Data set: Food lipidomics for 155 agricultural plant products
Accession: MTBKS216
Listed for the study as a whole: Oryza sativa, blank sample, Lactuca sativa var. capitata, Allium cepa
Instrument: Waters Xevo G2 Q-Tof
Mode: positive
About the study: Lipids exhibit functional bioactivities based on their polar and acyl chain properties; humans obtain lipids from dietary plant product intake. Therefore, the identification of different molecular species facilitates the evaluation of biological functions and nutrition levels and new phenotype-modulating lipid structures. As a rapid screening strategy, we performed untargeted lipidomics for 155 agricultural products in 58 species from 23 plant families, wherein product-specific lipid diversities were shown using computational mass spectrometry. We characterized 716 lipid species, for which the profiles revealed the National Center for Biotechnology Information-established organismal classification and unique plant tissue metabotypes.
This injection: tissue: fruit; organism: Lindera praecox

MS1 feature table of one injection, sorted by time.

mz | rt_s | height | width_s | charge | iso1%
151.126 | 583 | 3.0e2 | 3 | - | -
695.459 | 583 | 7.7e2 | 4 | - | -
190.947 | 584 | 8.6e2 | 2 | - | -
871.586 | 584 | 6.8e2 | 2 | - | -
207.158 | 584 | 3.6e2 | 2 | - | -
128.108 | 584 | 5.0e2 | 3 | - | -
712.483 | 584 | 4.9e2 | 4 | - | -
129.102 | 584 | 4.3e2 | 3 | - | -
688.506 | 584 | 3.9e2 | 2 | - | -
301.214 | 584 | 3.5e2 | 3 | - | -
1046.900 | 584 | 3.4e2 | 5 | - | -
1023.920 | 584 | 3.1e2 | 2 | - | -
209.078 | 585 | 3.4e2 | 3 | - | -
251.185 | 585 | 2.9e2 | 2 | - | -
170.129 | 585 | 1.0e3 | 11 | - | -
427.381 | 585 | 3.5e2 | 3 | - | -
147.935 | 585 | 5.5e2 | 2 | - | -
1061.897 | 585 | 3.3e2 | 2 | - | -
691.530 | 585 | 3.3e2 | 4 | - | -
881.833 | 585 | 3.0e2 | 5 | - | -
111.092 | 586 | 7.7e2 | 4 | - | -
872.582 | 586 | 5.4e2 | 2 | - | -
719.460 | 586 | 4.2e2 | 7 | - | -
301.220 | 586 | 3.2e2 | 2 | - | -
716.507 | 586 | 6.5e2 | 3 | - | -
1428.404 | 586 | 5.3e2 | 4 | - | -
712.494 | 586 | 5.1e2 | 2 | - | -
673.507 | 586 | 4.6e2 | 2 | - | -
1426.383 | 586 | 3.8e2 | 2 | - | -
199.169 | 586 | 3.1e2 | 5 | - | -
241.208 | 586 | 2.9e2 | 1 | - | -
169.136 | 586 | 6.9e2 | 2 | - | -
149.934 | 586 | 6.7e2 | 3 | - | -
183.150 | 586 | 5.9e2 | 8 | - | -
872.564 | 586 | 5.8e2 | 5 | - | -
697.462 | 586 | 4.8e2 | 4 | - | -
139.124 | 586 | 4.0e2 | 4 | - | -
1426.408 | 587 | 2.9e2 | 2 | - | -
1024.909 | 587 | 1.0e3 | 5 | - | -
392.284 | 587 | 6.7e2 | 1 | - | -
